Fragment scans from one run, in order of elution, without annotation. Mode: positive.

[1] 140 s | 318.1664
mz 80.057 intensity 12, mz 88.052 intensity 4, mz 89.060 intensity 21, mz 102.069 intensity 15, mz 109.068 intensity 5, mz 111.074 intensity 7, mz 124.080 intensity 6, mz 133.087 intensity 19, mz 159.093 intensity 7, mz 187.107 intensity 4, mz 209.992 intensity 4, mz 252.191 intensity 7, mz 288.151 intensity 5, mz 301.156 intensity 5, mz 316.128 intensity 7, mz 316.214 intensity 5, mz 316.658 intensity 9, mz 318.164 intensity 100

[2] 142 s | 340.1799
mz 80.057 intensity 2, mz 89.061 intensity 8, mz 90.060 intensity 1, mz 93.067 intensity 2, mz 96.077 intensity 1, mz 102.069 intensity 3, mz 133.084 intensity 7, mz 166.092 intensity 3, mz 180.999 intensity 2, mz 188.104 intensity 1, mz 207.053 intensity 3, mz 225.019 intensity 2, mz 248.123 intensity 1, mz 271.049 intensity 2, mz 292.161 intensity 2, mz 334.904 intensity 1, mz 338.179 intensity 5, mz 340.179 intensity 100

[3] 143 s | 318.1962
mz 80.055 intensity 35, mz 86.094 intensity 5, mz 89.060 intensity 100, mz 90.063 intensity 11, mz 102.068 intensity 25, mz 107.070 intensity 5, mz 111.073 intensity 20, mz 124.081 intensity 30, mz 131.072 intensity 10, mz 133.086 intensity 87, mz 134.090 intensity 9, mz 144.083 intensity 6, mz 146.094 intensity 30, mz 155.098 intensity 20, mz 159.095 intensity 6, mz 177.112 intensity 16, mz 178.117 intensity 6, mz 188.070 intensity 8

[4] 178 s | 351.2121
mz 79.055 intensity 11, mz 81.034 intensity 9, mz 121.103 intensity 9, mz 151.075 intensity 10, mz 155.064 intensity 8, mz 160.071 intensity 6, mz 168.073 intensity 7, mz 180.137 intensity 6, mz 194.925 intensity 6, mz 212.137 intensity 6, mz 250.071 intensity 6, mz 270.179 intensity 7, mz 280.101 intensity 8, mz 305.092 intensity 8, mz 306.210 intensity 13, mz 331.209 intensity 9, mz 349.190 intensity 41, mz 351.217 intensity 100

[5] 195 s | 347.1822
mz 97.066 intensity 4, mz 112.089 intensity 3, mz 125.095 intensity 5, mz 131.084 intensity 3, mz 147.114 intensity 5, mz 163.144 intensity 3, mz 179.007 intensity 5, mz 193.015 intensity 4, mz 245.152 intensity 5, mz 253.187 intensity 3, mz 261.138 intensity 6, mz 273.227 intensity 3, mz 281.221 intensity 4, mz 285.193 intensity 3, mz 309.222 intensity 9, mz 327.233 intensity 23, mz 345.242 intensity 15, mz 347.182 intensity 100

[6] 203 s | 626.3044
mz 89.060 intensity 22, mz 102.068 intensity 12, mz 133.085 intensity 17, mz 141.127 intensity 10, mz 147.079 intensity 10, mz 166.088 intensity 11, mz 177.110 intensity 16, mz 225.138 intensity 18, mz 239.153 intensity 11, mz 285.159 intensity 8, mz 345.180 intensity 37, mz 409.093 intensity 8, mz 470.264 intensity 16, mz 471.270 intensity 10, mz 532.176 intensity 18, mz 534.187 intensity 13, mz 595.346 intensity 100, mz 596.349 intensity 40

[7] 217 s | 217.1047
mz 79.055 intensity 12, mz 91.051 intensity 10, mz 120.051 intensity 16, mz 133.108 intensity 10, mz 153.124 intensity 7, mz 174.188 intensity 11, mz 202.133 intensity 11, mz 215.216 intensity 9, mz 217.106 intensity 100

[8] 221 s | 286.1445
mz 82.076 intensity 4, mz 86.098 intensity 5, mz 112.072 intensity 5, mz 115.055 intensity 32, mz 131.051 intensity 10, mz 135.042 intensity 22, mz 143.050 intensity 26, mz 151.098 intensity 10, mz 156.053 intensity 6, mz 159.040 intensity 7, mz 161.061 intensity 4, mz 162.130 intensity 4, mz 171.045 intensity 9, mz 191.182 intensity 5, mz 201.054 intensity 100, mz 202.058 intensity 6, mz 215.114 intensity 5, mz 286.142 intensity 55

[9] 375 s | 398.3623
mz 83.085 intensity 3, mz 89.062 intensity 2, mz 90.090 intensity 2, mz 93.072 intensity 2, mz 139.153 intensity 2, mz 175.065 intensity 2, mz 205.201 intensity 2, mz 309.280 intensity 74, mz 310.283 intensity 11, mz 311.285 intensity 2, mz 341.250 intensity 2, mz 352.359 intensity 2, mz 398.363 intensity 100

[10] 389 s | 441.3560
mz 83.085 intensity 12, mz 95.083 intensity 17, mz 99.116 intensity 8, mz 119.086 intensity 7, mz 126.133 intensity 7, mz 129.067 intensity 7, mz 147.115 intensity 11, mz 167.182 intensity 8, mz 203.192 intensity 7, mz 205.116 intensity 12, mz 209.107 intensity 7, mz 263.271 intensity 7, mz 311.295 intensity 13, mz 323.289 intensity 8, mz 404.356 intensity 7, mz 439.229 intensity 7, mz 439.322 intensity 12, mz 441.354 intensity 100

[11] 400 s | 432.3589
mz 98.984 intensity 5, mz 122.073 intensity 4, mz 123.080 intensity 2, mz 135.080 intensity 3, mz 137.060 intensity 3, mz 150.069 intensity 15, mz 151.076 intensity 73, mz 152.079 intensity 9, mz 175.076 intensity 2, mz 177.092 intensity 5, mz 189.091 intensity 3, mz 191.107 intensity 17, mz 192.111 intensity 2, mz 203.105 intensity 2, mz 205.122 intensity 3, mz 413.350 intensity 3, mz 414.350 intensity 100, mz 415.353 intensity 23

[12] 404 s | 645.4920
mz 81.070 intensity 4, mz 107.086 intensity 2, mz 111.116 intensity 3, mz 161.130 intensity 2, mz 216.135 intensity 3, mz 217.203 intensity 4, mz 279.236 intensity 3, mz 281.154 intensity 4, mz 299.172 intensity 2, mz 313.300 intensity 2, mz 343.335 intensity 4, mz 359.282 intensity 3, mz 383.258 intensity 2, mz 403.352 intensity 4, mz 414.267 intensity 3, mz 474.286 intensity 3, mz 643.442 intensity 5, mz 645.493 intensity 100

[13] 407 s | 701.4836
mz 86.096 intensity 4, mz 125.001 intensity 12, mz 161.135 intensity 3, mz 173.130 intensity 3, mz 175.155 intensity 4, mz 184.027 intensity 3, mz 184.074 intensity 100, mz 185.072 intensity 7, mz 233.178 intensity 3, mz 277.220 intensity 3, mz 281.233 intensity 3, mz 285.233 intensity 3, mz 312.294 intensity 3, mz 399.397 intensity 3, mz 416.313 intensity 4, mz 417.319 intensity 3, mz 525.384 intensity 3, mz 701.482 intensity 96

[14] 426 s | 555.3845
mz 85.101 intensity 6, mz 95.087 intensity 5, mz 121.102 intensity 5, mz 147.116 intensity 8, mz 185.128 intensity 4, mz 197.140 intensity 4, mz 205.156 intensity 6, mz 225.129 intensity 4, mz 310.313 intensity 4, mz 338.246 intensity 5, mz 440.318 intensity 7, mz 472.364 intensity 7, mz 473.377 intensity 4, mz 492.247 intensity 4, mz 538.482 intensity 5, mz 552.438 intensity 12, mz 553.448 intensity 5, mz 555.387 intensity 100

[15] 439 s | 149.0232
mz 121.029 intensity 18, mz 149.023 intensity 100

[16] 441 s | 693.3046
mz 81.070 intensity 5, mz 93.069 intensity 3, mz 117.091 intensity 4, mz 131.048 intensity 2, mz 135.117 intensity 9, mz 137.107 intensity 2, mz 147.042 intensity 7, mz 153.126 intensity 11, mz 175.131 intensity 3, mz 203.033 intensity 100, mz 204.036 intensity 14, mz 215.032 intensity 5, mz 326.303 intensity 3, mz 339.152 intensity 3, mz 534.527 intensity 4, mz 552.537 intensity 43, mz 553.538 intensity 17, mz 690.494 intensity 2

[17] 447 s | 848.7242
mz 95.085 intensity 3, mz 283.262 intensity 100, mz 284.267 intensity 17, mz 311.294 intensity 98, mz 312.298 intensity 20, mz 313.303 intensity 2, mz 493.502 intensity 3, mz 675.983 intensity 2, mz 808.000 intensity 10, mz 808.998 intensity 2, mz 848.720 intensity 53

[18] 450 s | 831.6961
mz 283.263 intensity 100, mz 284.266 intensity 19, mz 311.294 intensity 98, mz 312.298 intensity 18, mz 313.303 intensity 2

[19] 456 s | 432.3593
mz 98.984 intensity 100, mz 116.995 intensity 11, mz 152.083 intensity 2, mz 164.082 intensity 7, mz 189.090 intensity 2, mz 191.107 intensity 21, mz 432.359 intensity 7

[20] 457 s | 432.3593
mz 98.984 intensity 100, mz 116.995 intensity 11, mz 151.076 intensity 2, mz 152.084 intensity 3, mz 164.083 intensity 7, mz 189.090 intensity 2, mz 191.106 intensity 23, mz 192.110 intensity 2, mz 414.347 intensity 2, mz 432.359 intensity 8

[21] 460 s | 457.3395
mz 82.074 intensity 4, mz 85.063 intensity 4, mz 147.087 intensity 4, mz 165.091 intensity 3, mz 176.147 intensity 3, mz 190.085 intensity 4, mz 191.098 intensity 3, mz 230.122 intensity 3, mz 231.095 intensity 3, mz 289.158 intensity 4, mz 307.067 intensity 3, mz 313.172 intensity 3, mz 321.118 intensity 3, mz 328.272 intensity 3, mz 451.546 intensity 3, mz 454.441 intensity 4, mz 455.121 intensity 4, mz 457.342 intensity 100

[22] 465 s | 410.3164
mz 81.070 intensity 26, mz 123.074 intensity 24, mz 135.116 intensity 19, mz 147.117 intensity 18, mz 151.077 intensity 100, mz 152.081 intensity 19, mz 165.096 intensity 23, mz 165.167 intensity 17, mz 177.089 intensity 21, mz 189.091 intensity 76, mz 191.106 intensity 57, mz 191.169 intensity 17, mz 205.132 intensity 16, mz 205.196 intensity 24, mz 206.129 intensity 25, mz 259.244 intensity 33, mz 300.731 intensity 22, mz 408.336 intensity 18

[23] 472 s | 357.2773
mz 77.003 intensity 8, mz 79.059 intensity 6, mz 93.070 intensity 15, mz 95.082 intensity 7, mz 121.099 intensity 14, mz 131.083 intensity 9, mz 145.102 intensity 8, mz 147.116 intensity 17, mz 163.110 intensity 7, mz 166.106 intensity 7, mz 175.151 intensity 12, mz 201.164 intensity 13, mz 273.188 intensity 6, mz 275.205 intensity 10, mz 338.253 intensity 7, mz 338.337 intensity 7, mz 355.263 intensity 18, mz 357.282 intensity 100

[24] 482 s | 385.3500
mz 91.055 intensity 19, mz 95.086 intensity 55, mz 107.082 intensity 18, mz 122.105 intensity 15, mz 133.104 intensity 22, mz 163.106 intensity 19, mz 186.114 intensity 14, mz 203.144 intensity 11, mz 212.200 intensity 16, mz 279.312 intensity 15, mz 311.298 intensity 13, mz 324.283 intensity 11, mz 328.261 intensity 9, mz 338.347 intensity 42, mz 351.228 intensity 14, mz 367.333 intensity 17, mz 383.332 intensity 61, mz 385.347 intensity 100

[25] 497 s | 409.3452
mz 85.096 intensity 15, mz 95.084 intensity 14, mz 98.987 intensity 15, mz 107.086 intensity 18, mz 119.087 intensity 17, mz 121.065 intensity 100, mz 121.103 intensity 25, mz 125.131 intensity 33, mz 131.051 intensity 14, mz 132.061 intensity 17, mz 147.078 intensity 32, mz 149.137 intensity 27, mz 177.164 intensity 27, mz 201.161 intensity 15, mz 284.171 intensity 15, mz 395.384 intensity 14, mz 406.972 intensity 14, mz 409.347 intensity 88

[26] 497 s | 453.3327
mz 85.102 intensity 11, mz 95.087 intensity 9, mz 98.984 intensity 49, mz 100.986 intensity 9, mz 109.098 intensity 9, mz 123.117 intensity 19, mz 124.120 intensity 9, mz 139.105 intensity 8, mz 159.048 intensity 8, mz 185.094 intensity 7, mz 187.035 intensity 96, mz 188.036 intensity 16, mz 229.070 intensity 7, mz 272.244 intensity 10, mz 405.271 intensity 8, mz 450.387 intensity 18, mz 451.394 intensity 21, mz 453.330 intensity 100

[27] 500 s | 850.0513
mz 98.986 intensity 6, mz 117.091 intensity 9, mz 243.940 intensity 6, mz 245.937 intensity 14, mz 283.262 intensity 20, mz 284.264 intensity 7, mz 311.294 intensity 50, mz 312.301 intensity 9, mz 325.273 intensity 8, mz 412.415 intensity 47, mz 413.381 intensity 11, mz 413.425 intensity 9, mz 563.954 intensity 6, mz 675.988 intensity 8, mz 807.999 intensity 100, mz 809.001 intensity 15, mz 847.648 intensity 6, mz 850.043 intensity 8

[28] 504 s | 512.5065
mz 95.088 intensity 7, mz 97.100 intensity 6, mz 98.987 intensity 6, mz 238.250 intensity 7, mz 242.250 intensity 10, mz 252.274 intensity 9, mz 254.247 intensity 6, mz 256.266 intensity 10, mz 257.284 intensity 7, mz 270.278 intensity 12, mz 274.280 intensity 7, mz 284.291 intensity 12, mz 475.450 intensity 10, mz 476.485 intensity 9, mz 492.477 intensity 24, mz 493.480 intensity 11, mz 494.491 intensity 100, mz 495.494 intensity 31

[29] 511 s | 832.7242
mz 87.042 intensity 2, mz 117.091 intensity 3, mz 137.060 intensity 2, mz 283.264 intensity 11, mz 284.268 intensity 3, mz 311.293 intensity 26, mz 312.293 intensity 3, mz 321.244 intensity 2, mz 402.347 intensity 3, mz 522.260 intensity 3, mz 549.251 intensity 7, mz 550.248 intensity 4, mz 551.257 intensity 3, mz 828.553 intensity 3, mz 829.569 intensity 6, mz 829.664 intensity 3, mz 830.650 intensity 2, mz 832.723 intensity 100

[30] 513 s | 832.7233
mz 117.091 intensity 4, mz 175.132 intensity 2, mz 283.267 intensity 15, mz 284.265 intensity 4, mz 309.282 intensity 3, mz 311.295 intensity 25, mz 312.299 intensity 6, mz 399.374 intensity 3, mz 419.186 intensity 2, mz 549.256 intensity 6, mz 550.253 intensity 5, mz 551.259 intensity 2, mz 552.259 intensity 3, mz 828.559 intensity 2, mz 828.624 intensity 4, mz 829.552 intensity 3, mz 829.692 intensity 2, mz 832.724 intensity 100

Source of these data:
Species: Homo sapiens
Acquired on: maXis
Preparation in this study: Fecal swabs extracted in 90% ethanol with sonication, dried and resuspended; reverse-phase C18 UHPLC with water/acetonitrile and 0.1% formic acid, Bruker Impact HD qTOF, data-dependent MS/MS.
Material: feces (swab extract)
Extract: 90% ethanol
Title: AMG 500 09202016
MassIVE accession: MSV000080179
